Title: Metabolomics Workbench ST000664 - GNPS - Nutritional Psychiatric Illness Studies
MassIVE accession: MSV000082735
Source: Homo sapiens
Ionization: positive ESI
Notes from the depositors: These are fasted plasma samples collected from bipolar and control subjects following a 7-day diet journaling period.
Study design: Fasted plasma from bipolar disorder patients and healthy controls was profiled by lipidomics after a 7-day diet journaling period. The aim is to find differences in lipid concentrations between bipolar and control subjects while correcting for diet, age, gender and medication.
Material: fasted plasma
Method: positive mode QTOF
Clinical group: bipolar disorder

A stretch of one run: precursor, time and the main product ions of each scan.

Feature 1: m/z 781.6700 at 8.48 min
59.0619 5
282.2760 2
576.5123 2
597.5039 2
598.4915 4
598.5531 2
722.4857 8
722.5427 3
722.5806 3
781.6627 100

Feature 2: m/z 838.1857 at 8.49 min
654.6149 58
655.6160 22
778.6047 100
779.6100 56
836.0207 2
838.1836 23

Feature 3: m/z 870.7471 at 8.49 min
59.0637 4
184.0752 4
632.6275 4
655.6135 2
794.6796 5
812.6178 21
812.6743 3
823.6703 2
838.6806 5
870.7429 100

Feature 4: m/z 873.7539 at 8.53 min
184.0723 13
654.6139 3
778.6035 3
815.6983 100
873.7507 19

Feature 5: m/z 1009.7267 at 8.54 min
184.0724 11
815.6949 100
1009.7247 25

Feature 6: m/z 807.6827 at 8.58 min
59.0628 36
184.0725 100
508.4118 13
624.5065 18
624.5726 26
747.6031 31
748.5049 23
748.5632 44
748.5942 17
772.6501 16

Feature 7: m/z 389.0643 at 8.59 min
116.9683 27
134.9784 4
152.9878 2
195.0364 100
371.0556 21
389.0652 6

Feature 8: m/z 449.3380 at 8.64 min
59.0626 46
195.0311 13
196.0312 4
197.0388 7
410.3252 7
419.3298 8
428.3398 11
428.8316 5
433.1005 5
449.3398 100

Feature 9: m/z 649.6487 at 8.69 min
262.2516 20
263.2560 16
264.2686 3
265.2723 2
280.2637 3
281.2668 2
613.6109 9
631.6208 100

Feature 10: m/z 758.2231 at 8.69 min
184.0737 29
221.0810 3
281.0516 15
295.1018 2
341.0163 4
355.0688 4
415.0307 3
429.0869 8
503.1086 11
758.2189 100

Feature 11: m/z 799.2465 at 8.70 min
59.0638 5
184.0736 8
217.0182 57
393.0394 2
411.0458 100
587.0548 7
605.0785 33
760.5729 2
781.0831 5
799.2477 46

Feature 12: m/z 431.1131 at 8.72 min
116.9679 17
134.9791 4
195.0361 59
237.0828 100
431.1077 12

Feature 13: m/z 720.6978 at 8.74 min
59.0626 10
184.0717 5
369.3550 4
579.5382 19
644.6143 2
644.6407 2
660.6056 1
662.6313 1
702.6677 1
720.6959 100

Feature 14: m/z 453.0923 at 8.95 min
59.0632 2
217.0157 30
259.0653 100
393.1563 2
453.0927 28

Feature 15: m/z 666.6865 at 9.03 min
59.0625 11
265.2758 3
311.2966 3
369.3508 22
607.5554 3
607.5804 2
648.6281 4
648.6519 11
649.5891 2
666.6780 100

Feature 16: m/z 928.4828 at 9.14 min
59.0628 2
745.6473 2
843.4149 4
869.6384 7
870.4005 1
870.4332 2
870.6717 1
870.7184 1
901.4692 12
928.4778 100

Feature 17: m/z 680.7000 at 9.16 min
59.0624 12
369.3498 19
383.3297 6
495.2653 13
551.3312 17
607.3887 22
645.5648 9
662.6656 5
663.4481 70
680.6995 100

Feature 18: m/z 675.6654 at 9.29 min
360.3511 41
638.5776 5
640.6260 100
641.6924 6
642.0696 5
642.2863 10
642.4824 8
642.6715 5
658.6382 6
675.6637 8

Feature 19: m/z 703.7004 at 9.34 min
184.0729 11
335.2219 1
343.2507 1
344.2635 1
369.3604 1
640.6122 1
640.6372 1
685.5526 2
703.6943 100

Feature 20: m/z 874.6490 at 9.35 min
217.0177 45
680.6204 100
874.6500 83

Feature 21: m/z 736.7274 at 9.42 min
59.0621 10
179.0004 11
431.2831 16
437.3609 21
463.3791 31
549.4868 10
577.5189 71
701.5790 40
719.5864 25
736.7288 100

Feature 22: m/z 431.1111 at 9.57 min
116.9674 14
134.9783 4
195.0352 66
237.0826 100
431.1071 8

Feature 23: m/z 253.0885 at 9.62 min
59.0630 43
88.9374 2
114.9521 2
116.9680 69
134.9788 5
152.9891 3
195.0358 100
253.0892 13

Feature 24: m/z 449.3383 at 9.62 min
59.0622 75
104.9949 2
116.9683 5
195.0360 11
254.0990 3
255.0820 4
272.9949 4
347.0352 3
419.3162 6
449.3407 100

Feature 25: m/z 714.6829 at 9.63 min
59.0636 10
137.1303 3
369.3525 14
413.3459 6
440.3900 8
524.4662 7
551.5016 21
579.5159 13
697.6031 8
714.6778 100

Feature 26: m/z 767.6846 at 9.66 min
59.0627 6
184.0721 8
493.4085 2
494.4241 3
496.4510 2
578.5068 2
708.4989 3
708.5229 3
750.6563 2
767.6897 100

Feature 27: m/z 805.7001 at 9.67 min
59.0630 12
184.0740 2
524.5336 2
622.4822 8
743.4489 3
746.4860 2
787.5926 2
787.7557 2
788.7459 3
805.7007 100

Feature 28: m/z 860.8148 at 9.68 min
59.0627 5
195.0364 4
545.4517 3
547.4717 8
549.4879 31
573.4865 8
575.5037 20
601.5200 26
843.6995 5
860.8141 100

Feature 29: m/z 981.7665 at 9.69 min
429.3736 12
656.4787 9
786.5993 10
787.6129 21
787.6592 9
899.7013 12
901.6556 11
964.6990 11
964.7405 43
981.7725 100

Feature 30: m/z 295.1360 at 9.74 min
114.9526 2
116.9680 52
134.9776 5
152.9883 2
195.0365 94
237.0843 100

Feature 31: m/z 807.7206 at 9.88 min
59.0626 10
184.0732 6
495.4448 2
519.4493 2
547.4686 3
747.5407 2
748.5001 4
748.5750 5
805.0936 2
807.7179 100

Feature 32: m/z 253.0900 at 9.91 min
59.0632 42
88.9378 2
114.9531 2
116.9685 73
134.9781 7
152.9909 3
195.0372 100
253.0919 10

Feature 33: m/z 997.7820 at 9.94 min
184.0722 3
195.0360 16
196.0393 3
429.3723 100
430.3809 2
445.3668 10
487.4303 3
503.4127 2

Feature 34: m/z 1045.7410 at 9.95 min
116.9663 4
195.0349 81
823.6682 2
850.7150 3
851.7005 10
873.7053 2
899.7135 3
900.7269 2
924.7009 2
1045.7355 100

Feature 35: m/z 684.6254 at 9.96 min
243.1988 9
299.2515 7
369.3503 70
370.3496 20
371.3698 10
383.3124 15
439.3764 15
467.4077 16
649.6229 17
684.6222 100

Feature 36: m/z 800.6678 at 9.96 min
184.0748 12
217.0205 7
218.0222 2
411.0415 11
412.0624 5
606.0919 7
742.5850 2
783.7023 2
797.6857 10
800.6693 100

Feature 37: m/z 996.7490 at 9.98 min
195.0357 100
196.0387 13
649.5193 5
650.4944 7
691.4661 6
760.5809 4
850.6833 5
911.6843 15
911.7191 23
976.7444 6

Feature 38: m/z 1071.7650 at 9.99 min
116.9692 5
195.0356 100
849.7004 9
850.6920 4
877.7166 17
901.7041 3
901.7217 5
950.7675 3
1011.5868 2
1071.7587 99

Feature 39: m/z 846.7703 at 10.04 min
547.4693 42
548.4766 79
549.4809 100
550.4911 52
551.4945 49
573.4812 50
575.4951 54
600.5075 44
601.5098 63
829.7196 78

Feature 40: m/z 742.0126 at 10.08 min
467.4157 1
496.4542 1
576.8350 3
577.8526 29
658.9255 1
659.9290 13
706.6796 2
739.6024 1
742.0095 100

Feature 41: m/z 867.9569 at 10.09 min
563.7930 63
564.7972 88
565.7922 30
567.5114 35
577.5267 31
579.5283 59
612.8834 47
809.5583 36
850.8166 49
863.7180 100

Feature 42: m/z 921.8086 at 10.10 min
575.5049 66
576.5076 100
599.5042 29
600.5076 52
602.5247 25
623.5041 21
624.5073 47
626.5226 16
648.5077 33
904.7496 59

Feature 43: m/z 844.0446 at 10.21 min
184.0710 44
313.2663 12
523.4691 42
547.4625 15
549.4935 26
577.5165 52
578.5311 21
599.5084 32
825.6892 100
825.7133 37

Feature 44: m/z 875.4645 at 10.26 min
575.4989 29
576.5060 73
577.5103 100
578.5134 53
599.5005 11
600.5070 40
601.5102 65
602.5140 40
857.7466 18
858.7525 38

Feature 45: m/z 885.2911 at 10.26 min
563.5020 16
580.8280 46
581.8315 28
587.5020 10
597.4846 13
612.8832 25
613.8943 11
866.8354 17
877.7213 38
885.2852 100

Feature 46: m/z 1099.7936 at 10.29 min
116.9674 5
195.0363 87
877.7163 2
877.7422 2
903.7432 3
904.7329 15
904.7812 3
905.7527 91
1099.7850 100

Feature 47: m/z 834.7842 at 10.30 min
535.4719 35
537.4879 97
547.4714 5
549.4875 15
561.4877 98
563.5038 29
575.5038 100
577.5181 5
589.5175 9
817.7290 5

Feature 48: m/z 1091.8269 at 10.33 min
195.0367 15
237.0828 100
903.7425 2
927.7363 3
1091.8186 19

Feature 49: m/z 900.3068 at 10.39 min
577.5181 53
578.5225 100
579.5241 23
599.5052 23
600.5060 45
601.5150 30
602.5230 34
625.5184 15
626.5225 37
882.7665 34

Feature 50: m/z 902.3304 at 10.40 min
578.5222 10
579.5264 12
580.5302 13
597.8651 57
601.5120 9
602.5190 11
603.5281 7
604.5318 8
613.8909 32
902.3224 100

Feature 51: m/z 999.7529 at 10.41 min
116.9684 5
195.0366 100
575.5063 5
654.5560 5
849.7800 5
853.7388 5
879.7546 6
939.7528 18
940.7579 4
982.6959 6

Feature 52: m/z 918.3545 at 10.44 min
611.8912 2
612.8865 24
613.8911 100
614.8993 25
915.4040 2
918.3506 71

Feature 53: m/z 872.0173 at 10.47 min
551.4982 29
573.4957 37
574.5013 11
575.5021 100
576.5020 11
598.5940 10
599.5052 37
601.5267 15
854.8456 23
857.7390 9

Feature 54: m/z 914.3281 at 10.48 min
608.8610 5
609.8674 47
610.8741 52
611.8802 40
612.8860 23
613.8912 10
614.8976 1
914.3279 100

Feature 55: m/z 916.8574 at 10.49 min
59.0629 20
610.8708 5
611.8800 41
612.8866 100
613.8928 53
614.8959 5

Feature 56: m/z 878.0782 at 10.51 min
575.5031 12
576.5071 44
577.5114 88
578.5171 100
579.5257 78
580.5284 61
602.5229 45
603.5270 91
604.5294 84
860.7725 25

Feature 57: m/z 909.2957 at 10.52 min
604.8331 13
605.8437 18
606.8521 17
607.8537 14
608.8583 11
609.8658 12
610.8743 7
611.8815 4
612.8847 4
909.2980 100

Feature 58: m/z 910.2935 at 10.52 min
605.8410 14
606.8477 20
607.8548 17
608.8644 13
609.8655 13
610.8716 10
611.8798 8
612.8864 4
613.8947 2
910.3027 100

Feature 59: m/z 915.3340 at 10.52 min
59.0626 2
609.8654 6
610.8732 53
611.8795 54
612.8854 35
613.8893 13
614.8917 2
915.3325 100

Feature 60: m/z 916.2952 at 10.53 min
59.0626 3
610.8726 13
611.8790 100
612.8862 92
613.8923 41
614.8948 5

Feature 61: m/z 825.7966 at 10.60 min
524.4764 3
551.5045 54
552.5080 100
580.5374 2

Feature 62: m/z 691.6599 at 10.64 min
135.1163 3
147.1167 4
161.1323 4
175.1477 2
243.2105 3
369.3507 83
370.3545 100
674.5927 3

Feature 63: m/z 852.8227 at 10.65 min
551.5018 20
552.5067 57
553.5096 57
577.5183 26
578.5223 87
579.5250 100
835.7640 3

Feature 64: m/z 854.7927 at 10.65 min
551.5001 3
552.5049 9
553.5102 14
554.5139 15
555.5159 9
578.5222 12
579.5258 25
580.5287 31
581.5297 21
854.7963 100

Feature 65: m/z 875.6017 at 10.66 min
575.5015 52
576.5067 90
577.5172 52
578.5211 84
601.5179 45
602.5228 100
603.5353 4
604.5352 5
855.7292 4
858.7585 17

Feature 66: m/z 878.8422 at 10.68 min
576.5083 11
577.5184 56
578.5223 99
579.5248 100
580.5383 10
581.5412 10
603.5359 29
604.5385 80
605.5416 87
861.7841 11

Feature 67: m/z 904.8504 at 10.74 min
601.5190 7
602.5228 28
603.5307 55
604.5395 85
605.5433 100
606.5534 23
607.5571 29
630.5556 5
631.5615 9
887.7969 13

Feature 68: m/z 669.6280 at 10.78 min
161.1314 2
369.3521 22
370.3558 81
371.3587 100
372.3627 44
669.6278 62

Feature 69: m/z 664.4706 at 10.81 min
175.1467 2
243.2124 4
367.3406 4
369.3524 100
552.3262 3
608.3932 6
629.5323 7
646.5829 3
647.5410 10
664.4673 21

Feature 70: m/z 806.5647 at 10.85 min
184.0739 13
319.2013 5
369.3548 5
379.2136 2
535.4826 2
623.4960 2
747.4821 3
747.5566 28
748.5641 2
806.5704 100

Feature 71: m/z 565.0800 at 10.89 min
116.9685 3
195.0365 28
268.9497 3
310.9977 5
329.0096 13
353.0423 3
371.0546 100

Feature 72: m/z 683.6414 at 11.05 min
59.0627 52
195.0392 3
369.3501 7
370.3513 8
385.3612 4
579.5317 9
585.5652 2
610.4148 3
666.4555 9
683.6452 100

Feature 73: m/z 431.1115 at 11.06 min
116.9680 16
134.9782 3
195.0360 70
237.0833 100
431.1114 10

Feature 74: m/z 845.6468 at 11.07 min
116.9670 4
184.0734 4
195.0356 100
369.3524 4
589.5445 4
725.5613 7
785.5874 10
787.6032 25
787.6667 5
845.6385 31

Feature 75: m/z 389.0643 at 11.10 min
116.9686 25
134.9791 4
195.0366 100
371.0569 21
389.0655 7

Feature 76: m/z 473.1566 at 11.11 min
116.9685 13
152.9922 3
195.0359 83
237.0836 100
279.0904 8
473.1575 16

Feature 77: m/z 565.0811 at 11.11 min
116.9669 5
195.0354 32
268.9507 4
310.9990 7
329.0102 15
353.0435 3
371.0539 100
565.0861 8

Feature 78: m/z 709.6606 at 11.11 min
59.0626 54
455.0131 2
709.6594 100

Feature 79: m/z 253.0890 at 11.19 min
59.0627 40
88.9371 2
114.9525 2
116.9680 63
134.9782 6
152.9883 2
195.0366 100
253.0904 11

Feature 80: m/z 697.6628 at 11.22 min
59.0623 30
234.2327 2
369.3515 2
397.3816 30
398.3872 45
580.5404 4
582.5322 6
582.5495 8
582.5803 3
697.6616 100

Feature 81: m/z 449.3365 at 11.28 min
59.0625 100
116.9742 5
195.0327 27
255.2902 7
267.0368 5
363.9525 4
391.3531 4
449.3374 83

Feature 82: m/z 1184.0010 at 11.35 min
429.3723 83
430.3764 2
445.3656 32
503.4186 2
1183.9963 100

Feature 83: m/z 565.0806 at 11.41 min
195.0358 23
310.9897 2
311.0063 3
329.0130 11
353.0358 3
371.0551 100
565.0788 8

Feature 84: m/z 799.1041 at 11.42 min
217.0180 56
393.0376 4
411.0475 100
587.0710 3
605.0767 32
799.1089 17

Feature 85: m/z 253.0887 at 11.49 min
59.0627 45
88.9373 3
114.9525 2
116.9679 67
134.9782 5
152.9882 2
195.0361 100
253.0897 14

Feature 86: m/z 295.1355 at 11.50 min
116.9682 48
134.9778 6
152.9892 2
195.0360 88
237.0838 100
295.1388 4

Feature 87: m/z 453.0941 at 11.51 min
217.0173 31
259.0645 100
453.0940 30

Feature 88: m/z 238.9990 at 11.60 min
59.0509 3
77.0394 3
105.0341 17
116.9679 27
117.9709 10
163.0753 27
180.9779 5
196.0396 9
197.0417 27
238.9998 100

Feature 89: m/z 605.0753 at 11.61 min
217.0175 100
411.0470 82
561.0305 3
605.0801 10

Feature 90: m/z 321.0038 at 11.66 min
149.0285 3
238.9999 100
242.9697 2
260.9786 6
262.9863 5
320.9996 32

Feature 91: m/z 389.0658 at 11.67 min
116.9681 25
134.9783 3
195.0361 100
371.0529 21
389.0651 6

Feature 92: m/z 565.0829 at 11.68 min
116.9687 3
195.0357 24
268.9493 3
310.9997 4
329.0095 10
353.0406 3
371.0534 100
565.0836 9

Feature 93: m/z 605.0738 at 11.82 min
217.0176 100
411.0468 94
605.0752 13

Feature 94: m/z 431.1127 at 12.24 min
116.9678 15
134.9789 3
195.0357 67
237.0830 100
431.1121 10

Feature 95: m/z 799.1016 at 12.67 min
217.0176 55
393.0372 2
411.0458 100
587.0646 4
605.0754 30
799.1039 18

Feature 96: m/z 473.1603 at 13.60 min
116.9676 13
134.9783 4
195.0359 86
237.0835 100
279.0935 11
279.1707 2
390.9690 2
412.9582 2
413.2671 3
473.1565 18

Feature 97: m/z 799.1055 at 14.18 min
217.0174 55
393.0334 3
411.0466 100
587.0651 4
605.0753 31
799.1031 19

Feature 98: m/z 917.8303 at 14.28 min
59.0627 6
723.5046 1
822.4869 2
832.5432 1
832.5804 5
835.6588 2
859.6733 1
882.5750 1
917.8258 100

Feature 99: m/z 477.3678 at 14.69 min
59.0624 57
195.0358 22
217.0178 12
269.0331 18
313.0099 11
314.9840 14
416.9793 11
417.0630 17
460.2854 11
477.3727 100

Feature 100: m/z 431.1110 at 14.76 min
116.9675 14
134.9785 3
195.0356 64
237.0827 100
431.1082 11

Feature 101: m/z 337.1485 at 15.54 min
59.0628 30
143.1177 4
173.0498 4
186.9924 4
201.0452 20
216.9478 4
238.0818 6
277.0299 9
279.0927 100
337.1444 37

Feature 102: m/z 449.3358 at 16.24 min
59.0623 83
195.0374 11
197.0426 4
318.9832 4
328.9586 4
368.3365 5
388.9271 4
405.0205 4
433.0872 5
449.3392 100

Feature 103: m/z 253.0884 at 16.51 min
59.0627 44
88.9375 2
114.9523 2
116.9681 69
134.9784 6
152.9885 3
195.0361 100
253.0896 11

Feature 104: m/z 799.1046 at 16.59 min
217.0180 60
393.0365 3
411.0467 100
587.0620 4
605.0754 30
799.1035 18

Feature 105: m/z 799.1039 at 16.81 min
217.0175 55
393.0367 3
411.0462 100
587.0623 4
605.0739 32
799.1037 19

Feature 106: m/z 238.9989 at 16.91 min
59.0513 4
80.9487 4
105.0342 17
116.9677 38
117.9719 13
163.0752 30
180.9793 11
196.0400 11
197.0412 34
239.0000 100

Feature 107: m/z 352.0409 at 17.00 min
59.0623 3
146.8723 19
148.8889 25
232.9827 100
250.9935 25
266.9686 3
292.0182 7
293.0044 68
311.0148 16
352.0417 18

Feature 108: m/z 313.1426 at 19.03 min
59.0638 5
91.0547 87
121.0302 4
149.0236 100
205.0840 22
239.0718 7
271.9462 8
294.8368 4
296.2040 8
313.1435 34
